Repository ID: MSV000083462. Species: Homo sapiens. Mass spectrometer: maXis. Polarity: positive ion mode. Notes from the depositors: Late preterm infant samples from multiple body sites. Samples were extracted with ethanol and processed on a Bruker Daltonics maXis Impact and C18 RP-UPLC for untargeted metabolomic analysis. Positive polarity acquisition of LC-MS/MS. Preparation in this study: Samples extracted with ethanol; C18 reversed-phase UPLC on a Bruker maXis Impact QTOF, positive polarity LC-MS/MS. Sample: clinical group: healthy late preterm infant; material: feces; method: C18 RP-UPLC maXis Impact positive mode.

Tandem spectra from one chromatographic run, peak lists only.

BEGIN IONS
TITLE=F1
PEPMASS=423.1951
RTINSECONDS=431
423.195 100
301.154 34
420.297 28
421.299 8
302.159 5
371.227 4
163.059 3
180.995 2
163.080 2
105.039 2
353.214 1
133.091 1
179.112 1
END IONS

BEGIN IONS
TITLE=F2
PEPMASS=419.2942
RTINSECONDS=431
419.294 100
163.081 8
105.038 5
301.154 5
293.147 3
371.228 2
164.086 1
142.065 1
89.064 1
171.069 1
155.074 1
333.181 1
112.056 1
353.217 1
106.042 1
334.180 1
294.152 1
180.998 1
416.273 1
END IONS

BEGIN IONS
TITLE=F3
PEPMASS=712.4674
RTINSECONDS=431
712.460 100
709.526 21
133.092 15
709.452 8
177.119 8
89.063 7
708.526 7
709.954 6
261.232 6
710.530 5
121.070 4
305.259 4
165.099 4
166.095 4
710.457 4
144.082 3
451.248 3
407.218 3
221.148 2
102.071 2
375.263 2
147.087 2
END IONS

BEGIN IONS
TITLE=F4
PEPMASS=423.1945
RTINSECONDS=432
423.195 100
420.296 42
301.153 40
421.298 10
371.225 7
302.157 6
180.999 3
105.038 3
353.217 3
133.094 2
89.064 2
274.190 2
372.230 2
301.115 2
135.120 2
153.001 2
163.059 1
357.241 1
324.345 1
END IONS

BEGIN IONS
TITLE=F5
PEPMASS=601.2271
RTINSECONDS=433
601.228 100
381.109 21
233.087 19
479.185 8
382.112 4
133.091 4
599.382 3
480.190 3
234.090 2
89.063 2
261.232 2
177.119 2
121.070 1
144.082 1
163.080 1
149.066 1
261.121 1
305.258 1
383.117 1
165.096 1
421.140 1
451.246 1
END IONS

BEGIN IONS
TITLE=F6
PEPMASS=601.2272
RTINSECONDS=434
601.227 100
381.109 18
233.087 16
479.186 14
133.090 4
480.188 4
382.111 4
599.379 3
89.064 3
234.089 2
177.118 2
121.070 1
261.231 1
421.143 1
261.119 1
149.064 1
163.082 1
144.083 1
451.249 1
105.036 1
166.098 1
305.258 1
END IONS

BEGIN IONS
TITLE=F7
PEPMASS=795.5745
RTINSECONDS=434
795.574 100
793.556 2
133.090 1
89.064 1
177.118 1
792.626 1
END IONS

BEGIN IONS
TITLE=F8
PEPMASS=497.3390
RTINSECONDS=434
497.339 100
494.329 28
494.832 14
89.064 12
133.090 10
495.326 9
177.118 5
277.106 3
144.083 2
495.833 2
251.088 2
472.319 2
121.069 2
296.205 2
85.106 2
419.239 2
102.072 2
333.201 2
233.081 2
340.229 1
135.086 1
481.280 1
END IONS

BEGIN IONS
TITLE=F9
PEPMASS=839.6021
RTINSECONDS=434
839.602 100
837.582 1
133.090 1
177.119 1
836.658 1
835.650 1
837.032 1
END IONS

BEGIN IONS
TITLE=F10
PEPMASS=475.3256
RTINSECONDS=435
475.325 100
473.362 75
472.316 27
472.818 22
133.091 13
89.063 8
177.118 4
END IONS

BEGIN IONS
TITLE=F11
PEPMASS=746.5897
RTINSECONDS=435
133.091 100
746.591 56
177.118 50
89.064 42
729.563 20
221.147 17
265.173 9
85.105 8
127.152 8
271.273 8
113.136 8
730.564 8
117.095 7
315.301 6
134.094 6
87.048 6
547.353 5
99.120 5
131.075 5
71.089 5
175.102 5
227.244 5
END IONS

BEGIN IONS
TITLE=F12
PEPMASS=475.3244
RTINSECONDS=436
473.363 100
475.325 89
472.316 34
472.817 20
133.090 11
89.063 9
154.091 8
177.118 3
277.103 3
END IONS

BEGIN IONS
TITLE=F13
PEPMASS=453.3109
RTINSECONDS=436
453.309 100
450.301 60
450.803 38
133.090 20
89.063 15
451.302 15
428.286 8
251.064 8
251.087 7
177.118 6
207.062 6
149.066 5
151.081 4
73.032 4
205.054 4
433.352 3
277.110 3
196.089 3
296.203 3
154.092 3
177.061 3
333.202 3
END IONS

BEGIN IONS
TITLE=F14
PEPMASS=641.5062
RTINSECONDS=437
133.091 100
89.063 54
639.431 49
177.118 41
85.105 14
221.146 9
134.093 8
87.048 8
113.137 7
71.089 6
166.096 5
261.232 5
117.095 5
459.297 5
641.508 5
111.121 4
451.249 4
175.104 4
178.122 4
315.304 4
99.120 4
131.074 4
END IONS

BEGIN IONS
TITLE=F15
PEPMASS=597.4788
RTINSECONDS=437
133.091 100
595.403 75
89.063 56
177.118 40
233.086 21
381.107 19
163.081 15
85.105 14
149.064 14
479.186 8
221.144 8
595.882 7
415.272 7
71.089 6
113.136 6
318.217 6
134.095 5
121.069 5
597.484 4
239.161 4
117.094 4
111.122 4
END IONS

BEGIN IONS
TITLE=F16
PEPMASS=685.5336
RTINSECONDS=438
133.090 100
177.119 54
89.064 53
683.455 24
85.105 14
221.147 9
134.094 7
131.075 5
117.095 5
127.152 5
111.121 5
113.138 5
178.121 5
271.274 5
315.300 4
261.230 4
682.461 4
99.121 4
227.245 4
161.120 4
685.531 3
87.046 3
END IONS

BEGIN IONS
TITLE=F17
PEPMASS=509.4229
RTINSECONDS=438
507.347 100
133.091 56
89.063 50
177.118 29
85.105 12
327.207 6
134.093 6
289.172 6
340.231 5
71.088 4
90.065 4
163.081 4
283.185 4
274.188 3
333.195 3
111.121 3
375.212 3
377.238 3
END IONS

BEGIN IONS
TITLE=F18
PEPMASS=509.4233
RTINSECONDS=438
507.347 100
133.091 60
89.063 56
177.118 26
85.106 18
327.214 8
134.095 6
90.066 6
71.090 6
97.106 5
99.120 5
195.129 5
283.181 4
333.201 4
340.235 4
239.158 4
289.172 3
107.075 3
END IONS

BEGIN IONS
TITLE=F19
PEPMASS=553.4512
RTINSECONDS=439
133.091 100
89.063 72
551.374 60
177.119 43
85.105 18
71.089 11
113.135 8
127.153 7
221.144 6
377.225 6
99.121 6
371.243 5
333.202 5
327.212 5
134.096 5
125.136 4
509.424 4
111.121 4
261.229 4
283.185 4
144.078 4
178.121 4
END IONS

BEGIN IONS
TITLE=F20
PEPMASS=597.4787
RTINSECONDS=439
133.091 100
89.063 66
177.119 43
595.404 28
85.105 14
71.089 9
221.145 8
134.094 7
111.121 6
117.094 6
415.268 6
178.123 5
381.109 5
99.120 5
87.048 4
315.302 4
144.081 4
127.152 4
553.448 4
283.186 4
428.279 4
233.089 3
END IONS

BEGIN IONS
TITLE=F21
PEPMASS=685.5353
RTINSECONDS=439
133.091 100
89.063 55
177.118 47
85.105 14
117.095 12
683.451 11
87.048 10
221.148 7
134.094 7
127.153 7
99.121 6
71.089 6
113.137 5
178.122 5
183.218 5
682.428 5
111.121 4
90.066 4
265.171 4
175.102 4
271.275 4
131.075 4
END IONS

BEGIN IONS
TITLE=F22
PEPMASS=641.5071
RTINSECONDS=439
133.091 100
89.064 59
177.119 47
85.105 14
639.428 11
221.146 9
113.137 7
134.094 6
87.048 6
459.297 6
71.090 5
178.121 5
227.244 5
117.095 4
131.074 4
97.105 4
315.302 4
111.120 4
127.153 4
340.230 4
183.216 4
175.104 3
END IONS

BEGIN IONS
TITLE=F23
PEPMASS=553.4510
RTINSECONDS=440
89.063 100
133.090 100
177.118 36
551.376 27
85.105 18
71.089 8
134.094 7
117.095 7
371.240 7
127.153 7
221.146 7
113.137 6
318.218 6
111.121 6
87.046 5
99.121 4
178.121 4
327.213 4
340.231 4
539.431 3
166.092 3
END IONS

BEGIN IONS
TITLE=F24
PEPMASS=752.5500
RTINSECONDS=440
751.546 100
752.550 39
END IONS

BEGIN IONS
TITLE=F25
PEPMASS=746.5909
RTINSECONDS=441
133.091 100
746.590 59
177.118 50
89.063 43
729.563 22
183.216 17
221.146 13
315.301 11
127.153 10
117.095 10
99.121 10
730.571 9
113.137 8
85.105 8
271.272 8
87.048 7
134.093 7
178.122 6
547.350 6
227.246 6
131.075 5
309.202 5
END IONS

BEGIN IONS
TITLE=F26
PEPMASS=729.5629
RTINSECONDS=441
133.091 100
89.064 46
177.119 41
184.079 13
85.105 12
183.216 12
134.095 9
221.146 8
87.048 7
727.478 7
127.153 7
131.075 6
113.136 5
663.488 5
117.095 5
141.171 5
227.247 5
271.273 4
99.121 4
315.301 4
161.125 4
353.233 3
END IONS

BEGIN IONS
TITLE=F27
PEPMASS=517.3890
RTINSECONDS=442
517.390 100
133.089 2
89.063 1
515.368 1
END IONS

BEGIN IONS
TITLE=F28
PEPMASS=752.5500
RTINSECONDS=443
751.547 100
752.550 39
END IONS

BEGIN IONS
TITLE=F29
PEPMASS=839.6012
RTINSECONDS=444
839.602 100
133.090 1
89.063 1
177.122 1
END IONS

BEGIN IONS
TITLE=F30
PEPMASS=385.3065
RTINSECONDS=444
385.307 100
251.089 5
362.247 3
207.064 3
277.105 3
181.046 2
321.135 2
233.076 2
163.034 1
365.160 1
293.153 1
362.748 1
161.071 1
89.062 1
205.097 1
183.085 1
189.051 1
274.195 1
225.071 1
133.090 1
196.094 1
363.244 1
END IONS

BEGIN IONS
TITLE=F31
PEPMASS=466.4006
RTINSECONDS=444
89.063 100
133.091 98
177.118 33
85.105 20
283.185 18
71.089 12
134.092 9
239.156 8
333.203 6
463.319 6
195.130 6
83.090 5
289.175 5
113.134 5
296.209 5
151.103 4
97.104 4
90.067 4
107.075 4
419.240 4
377.227 4
183.218 4
END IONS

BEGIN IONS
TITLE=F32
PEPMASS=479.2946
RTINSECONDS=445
219.013 100
137.005 47
191.017 16
237.024 10
201.001 9
293.089 9
349.155 9
220.017 8
275.078 8
133.090 7
193.069 6
147.025 4
89.063 4
155.016 3
177.118 3
END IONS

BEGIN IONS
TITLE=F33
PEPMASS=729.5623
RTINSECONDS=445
133.091 100
89.063 53
177.119 43
183.217 16
85.104 14
117.095 11
221.147 10
184.081 10
127.153 8
134.094 7
271.274 6
113.137 6
227.244 5
131.074 5
161.121 5
315.301 5
87.048 5
99.122 5
175.102 5
178.122 4
729.564 4
71.089 4
END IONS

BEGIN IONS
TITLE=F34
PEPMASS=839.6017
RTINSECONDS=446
839.602 100
501.277 2
133.091 1
89.064 1
177.120 1
502.277 1
END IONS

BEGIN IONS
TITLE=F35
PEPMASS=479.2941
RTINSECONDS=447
219.013 100
137.005 51
191.017 19
201.002 10
237.025 10
293.089 9
220.017 9
349.153 7
275.077 6
133.091 5
193.069 5
89.063 5
147.026 5
155.016 4
175.021 3
END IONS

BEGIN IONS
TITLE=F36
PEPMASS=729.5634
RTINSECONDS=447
133.091 100
89.063 58
177.119 51
183.217 21
184.080 13
85.104 13
221.147 10
117.095 10
315.302 8
271.272 8
71.090 7
131.076 7
134.094 6
127.152 6
227.246 6
384.261 6
113.136 5
99.121 5
141.170 5
87.048 5
175.102 4
265.174 4
END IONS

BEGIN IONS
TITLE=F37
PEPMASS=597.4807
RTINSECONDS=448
133.091 100
89.064 76
177.118 46
384.262 26
85.105 16
183.217 12
134.095 10
384.764 10
221.146 8
117.095 6
71.089 6
113.137 6
415.270 5
99.120 5
87.048 5
127.153 4
141.168 4
371.241 4
178.122 4
318.218 3
111.122 3
97.105 3
END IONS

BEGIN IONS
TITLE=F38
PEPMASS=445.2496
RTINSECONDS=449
443.351 100
445.250 40
389.185 17
315.109 12
179.075 12
259.044 10
333.120 8
END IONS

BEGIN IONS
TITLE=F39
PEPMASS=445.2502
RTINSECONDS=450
443.352 100
445.250 39
389.185 19
315.109 13
179.075 13
259.044 11
333.120 9
390.189 3
END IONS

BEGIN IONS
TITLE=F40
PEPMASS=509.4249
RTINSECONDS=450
296.205 100
89.064 88
133.091 86
296.706 32
177.120 30
85.105 21
297.208 10
180.997 9
71.090 8
327.214 7
507.328 7
134.096 6
441.172 5
183.217 5
283.187 5
367.096 5
99.121 5
90.068 4
117.096 4
113.137 4
274.189 4
127.153 4
END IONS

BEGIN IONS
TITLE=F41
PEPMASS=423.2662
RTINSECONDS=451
180.996 100
153.000 47
162.985 34
199.007 15
134.989 11
237.061 4
182.000 4
END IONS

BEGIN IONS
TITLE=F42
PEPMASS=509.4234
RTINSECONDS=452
133.091 100
89.063 92
296.205 78
177.119 35
296.706 31
85.105 21
71.089 11
327.215 10
134.094 8
183.217 8
274.188 7
127.152 7
507.325 6
283.186 6
297.206 6
441.175 6
113.136 5
180.995 5
107.073 5
117.096 4
90.066 4
221.148 4
END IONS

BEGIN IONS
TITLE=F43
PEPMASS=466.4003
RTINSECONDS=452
180.996 100
89.063 89
133.091 86
252.176 40
199.007 27
162.985 26
177.118 25
153.000 20
85.105 17
237.061 13
161.070 13
283.187 11
71.090 10
117.095 7
311.137 6
183.217 6
195.130 6
293.125 5
113.137 5
239.160 5
134.990 5
321.132 5
END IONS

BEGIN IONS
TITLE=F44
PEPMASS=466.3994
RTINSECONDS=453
89.063 100
133.091 82
180.996 78
252.176 35
177.117 26
85.104 24
71.089 18
153.001 17
199.007 14
162.984 13
283.185 11
237.060 9
161.070 7
239.158 6
134.094 5
399.339 5
99.121 5
90.068 5
183.218 4
321.132 4
151.101 4
107.075 4
END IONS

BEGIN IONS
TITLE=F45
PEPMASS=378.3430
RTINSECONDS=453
89.063 100
133.090 74
195.129 35
85.105 22
71.088 12
151.102 12
177.118 9
90.067 6
107.074 6
147.123 4
230.162 4
134.094 4
184.219 3
277.105 3
95.091 3
END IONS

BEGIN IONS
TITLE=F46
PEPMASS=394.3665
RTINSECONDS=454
133.090 100
89.064 80
195.130 54
85.105 26
151.102 25
377.341 22
177.117 17
230.162 14
71.090 12
90.067 11
157.107 10
134.094 9
183.215 9
99.121 7
109.105 7
95.089 7
107.073 6
249.135 6
END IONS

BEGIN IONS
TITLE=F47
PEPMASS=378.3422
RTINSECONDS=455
89.063 100
133.090 75
85.104 38
195.130 26
71.089 19
107.075 11
177.120 9
151.101 8
134.094 7
86.108 6
99.120 6
196.131 6
69.073 4
149.063 3
97.104 3
230.159 3
141.170 3
END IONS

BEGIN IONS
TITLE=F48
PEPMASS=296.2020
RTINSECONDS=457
296.202 100
251.088 68
207.060 47
277.105 38
233.076 30
183.083 29
161.070 27
163.033 26
181.046 24
189.050 21
205.098 21
274.188 15
225.071 11
139.059 9
278.108 7
148.062 6
137.016 6
119.007 5
133.103 5
145.022 4
155.028 4
257.191 4
END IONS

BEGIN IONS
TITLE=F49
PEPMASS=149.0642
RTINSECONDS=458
105.037 100
95.053 34
149.066 14
106.041 12
77.042 10
END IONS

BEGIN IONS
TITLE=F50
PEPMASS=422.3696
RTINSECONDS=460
180.995 100
89.063 73
153.000 52
133.090 43
162.984 38
239.156 21
199.008 18
85.104 16
177.117 11
134.990 9
195.130 6
151.102 6
237.060 6
134.096 5
181.999 5
107.075 4
71.088 4
90.066 4
113.135 3
END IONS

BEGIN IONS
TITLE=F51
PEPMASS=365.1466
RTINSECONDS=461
365.148 100
362.754 9
251.084 7
207.060 7
243.105 6
163.080 5
105.035 5
END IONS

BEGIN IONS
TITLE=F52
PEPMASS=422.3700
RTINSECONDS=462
180.994 100
152.999 56
162.984 38
89.063 37
133.090 27
199.007 21
134.988 9
85.104 7
239.154 6
177.117 6
71.089 5
181.998 5
237.058 4
195.127 3
151.100 3
311.139 3
END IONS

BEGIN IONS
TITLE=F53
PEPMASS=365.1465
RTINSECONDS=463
365.146 100
243.106 9
162.984 5
251.088 5
180.992 5
END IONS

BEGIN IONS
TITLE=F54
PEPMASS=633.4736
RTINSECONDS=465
633.473 100
630.258 11
631.260 5
410.144 2
631.440 2
261.116 2
262.121 1
508.216 1
409.141 1
337.112 1
411.140 1
END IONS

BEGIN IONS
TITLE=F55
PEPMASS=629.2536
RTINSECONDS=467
629.255 100
261.117 32
409.137 31
507.213 13
133.089 11
89.063 6
177.116 5
410.139 5
287.095 3
163.081 3
262.119 3
508.222 3
611.489 2
189.023 2
337.120 2
627.451 2
627.417 2
105.035 2
612.493 2
415.270 2
243.102 1
329.317 1
END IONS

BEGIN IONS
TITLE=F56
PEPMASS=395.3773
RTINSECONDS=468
145.105 100
159.121 97
395.378 79
147.121 59
133.105 50
95.088 34
131.089 33
157.106 28
161.137 26
173.138 26
119.090 23
107.088 23
109.104 22
105.073 22
81.073 21
199.153 20
135.121 18
213.170 16
98.988 16
146.109 15
117.072 14
160.124 14
END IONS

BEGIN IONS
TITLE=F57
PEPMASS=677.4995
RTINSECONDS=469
677.500 100
365.146 25
337.114 13
366.150 4
338.116 3
675.481 1
END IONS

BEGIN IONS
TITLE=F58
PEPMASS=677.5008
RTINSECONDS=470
677.500 100
365.146 34
337.114 17
366.150 6
338.118 2
675.483 2
END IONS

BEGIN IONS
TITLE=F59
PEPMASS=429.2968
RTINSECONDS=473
225.081 100
179.075 72
151.079 52
427.350 46
197.087 45
125.100 33
427.313 27
207.070 20
226.086 12
125.064 11
152.083 10
135.084 7
169.090 6
180.078 5
109.031 5
198.090 5
127.044 5
107.089 5
243.093 5
165.060 4
207.141 3
195.070 3
END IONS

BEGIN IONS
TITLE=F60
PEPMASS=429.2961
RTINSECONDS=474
427.352 100
225.081 73
179.075 55
151.079 49
197.085 46
125.099 29
207.068 15
226.085 8
125.063 7
253.147 7
135.083 6
169.092 6
107.088 6
198.088 6
152.083 4
207.144 4
109.033 4
105.071 4
180.080 4
133.068 4
208.075 4
153.094 4
END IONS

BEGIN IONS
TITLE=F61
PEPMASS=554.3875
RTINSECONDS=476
554.388 100
551.379 5
552.387 3
133.089 2
505.345 2
177.117 2
117.094 2
89.063 2
551.867 1
552.348 1
371.254 1
389.261 1
447.306 1
175.136 1
313.205 1
331.228 1
429.293 1
551.664 1
END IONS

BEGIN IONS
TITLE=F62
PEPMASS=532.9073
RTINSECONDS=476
531.398 100
87.047 17
117.094 15
157.127 10
99.084 9
530.376 8
529.381 5
175.140 5
319.230 4
115.080 4
END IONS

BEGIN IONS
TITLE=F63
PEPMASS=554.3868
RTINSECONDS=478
554.388 100
551.385 5
551.880 5
133.088 4
552.389 3
327.206 2
448.309 1
139.076 1
261.155 1
331.223 1
END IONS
